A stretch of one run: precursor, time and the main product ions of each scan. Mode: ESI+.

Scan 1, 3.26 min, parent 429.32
341.20 / 1985;
343.18 / 233;
358.29 / 1125;
359.04 / 9999

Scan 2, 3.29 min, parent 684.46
269.14 / 352;
285.12 / 276;
325.16 / 616;
341.22 / 974;
355.17 / 2040;
358.45 / 674;
359.05 / 3908;
429.25 / 9999

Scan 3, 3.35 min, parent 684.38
269.09 / 321;
285.05 / 202;
325.11 / 545;
341.12 / 785;
355.22 / 1836;
358.43 / 787;
359.06 / 3994;
429.26 / 9999

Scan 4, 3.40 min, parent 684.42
269.12 / 287;
298.98 / 282;
325.16 / 606;
341.14 / 984;
343.12 / 259;
355.21 / 1730;
358.35 / 638;
359.01 / 4143;
429.30 / 9999

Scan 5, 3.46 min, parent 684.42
269.03 / 400;
299.05 / 201;
325.07 / 559;
341.15 / 1007;
343.21 / 205;
355.26 / 1931;
358.98 / 4897;
429.32 / 9999

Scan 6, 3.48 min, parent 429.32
341.24 / 1753;
343.11 / 301;
358.27 / 1252;
358.95 / 9999

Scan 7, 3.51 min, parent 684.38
269.09 / 297;
325.08 / 510;
341.18 / 994;
355.20 / 1946;
358.30 / 533;
358.94 / 4221;
429.24 / 9999;
445.31 / 209

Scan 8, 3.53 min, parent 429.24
341.20 / 1832;
343.15 / 378;
358.46 / 2717;
359.09 / 9999

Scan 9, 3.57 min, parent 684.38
269.03 / 278;
285.07 / 319;
325.16 / 521;
341.18 / 982;
343.10 / 258;
355.25 / 1990;
358.91 / 5102;
429.25 / 9999;
445.22 / 214

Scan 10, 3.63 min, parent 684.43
269.01 / 330;
325.12 / 555;
341.14 / 939;
343.00 / 222;
355.29 / 1924;
358.35 / 950;
359.05 / 4096;
429.23 / 9999

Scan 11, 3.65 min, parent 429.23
341.25 / 1970;
343.02 / 294;
358.40 / 1919;
359.04 / 9999

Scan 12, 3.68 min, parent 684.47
269.03 / 323;
285.03 / 209;
325.11 / 646;
341.13 / 952;
343.03 / 215;
355.21 / 1997;
358.88 / 4912;
429.30 / 9999

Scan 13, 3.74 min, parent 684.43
269.09 / 354;
285.07 / 231;
325.12 / 437;
341.14 / 1072;
355.17 / 2064;
358.89 / 4565;
429.25 / 9999

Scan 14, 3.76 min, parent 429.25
341.23 / 1857;
343.07 / 229;
358.19 / 1088;
358.91 / 9999

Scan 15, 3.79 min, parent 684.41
269.06 / 332;
285.16 / 281;
325.16 / 579;
341.15 / 961;
355.20 / 1937;
358.87 / 4694;
429.23 / 9999

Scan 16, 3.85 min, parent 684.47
269.08 / 288;
285.11 / 261;
325.17 / 532;
341.21 / 1075;
343.04 / 208;
355.19 / 2012;
358.35 / 845;
359.05 / 4218;
429.20 / 9999;
445.24 / 202

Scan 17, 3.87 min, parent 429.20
341.19 / 1944;
343.17 / 270;
358.49 / 2536;
359.10 / 9999

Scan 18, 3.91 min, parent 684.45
269.14 / 331;
325.09 / 564;
341.15 / 926;
342.95 / 244;
355.21 / 1976;
358.29 / 565;
359.01 / 4262;
429.21 / 9999

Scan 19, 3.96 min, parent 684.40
269.11 / 317;
285.03 / 243;
325.14 / 537;
341.14 / 920;
343.01 / 210;
355.20 / 1889;
358.33 / 735;
358.97 / 4082;
429.22 / 9999;
445.33 / 203

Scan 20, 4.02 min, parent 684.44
269.12 / 347;
298.94 / 245;
325.17 / 513;
341.15 / 1100;
343.02 / 209;
355.29 / 2153;
358.95 / 5268;
429.23 / 9999

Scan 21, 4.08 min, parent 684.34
269.01 / 314;
285.17 / 245;
325.20 / 500;
341.18 / 926;
343.07 / 207;
355.20 / 1902;
358.31 / 599;
358.93 / 4284;
429.23 / 9999;
445.24 / 220

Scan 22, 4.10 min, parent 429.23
341.13 / 1905;
343.10 / 362;
358.28 / 1130;
358.95 / 9999

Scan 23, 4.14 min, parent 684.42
269.06 / 321;
285.04 / 213;
325.14 / 457;
341.20 / 943;
355.27 / 2173;
358.91 / 4858;
429.33 / 9999

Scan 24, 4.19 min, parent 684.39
269.12 / 333;
285.12 / 244;
299.03 / 230;
325.20 / 558;
341.20 / 917;
355.31 / 1827;
358.83 / 4824;
429.23 / 9999

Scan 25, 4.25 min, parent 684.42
269.05 / 231;
298.94 / 344;
325.13 / 512;
341.22 / 1045;
342.90 / 215;
355.27 / 2051;
358.87 / 5180;
429.24 / 9999;
445.21 / 318

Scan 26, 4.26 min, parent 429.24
341.12 / 1863;
343.16 / 286;
358.26 / 1110;
359.05 / 9999

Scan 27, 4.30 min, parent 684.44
269.00 / 408;
285.10 / 205;
298.94 / 326;
325.10 / 574;
341.12 / 1096;
342.84 / 251;
355.22 / 2195;
358.38 / 630;
359.05 / 4228;
429.22 / 9999

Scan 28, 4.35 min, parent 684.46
269.09 / 316;
285.08 / 247;
325.11 / 504;
341.14 / 881;
355.21 / 2087;
358.41 / 767;
359.04 / 4172;
429.24 / 9999

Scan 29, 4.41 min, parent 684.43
269.13 / 279;
285.06 / 228;
325.10 / 492;
341.13 / 893;
355.21 / 1981;
358.88 / 5034;
429.24 / 9999;
445.28 / 203

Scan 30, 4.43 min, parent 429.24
341.15 / 1839;
343.18 / 214;
358.35 / 2037;
358.97 / 9999

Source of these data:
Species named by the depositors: Cudrania tricuspidata
Dataset: Cudrania Other Instrument
Accession: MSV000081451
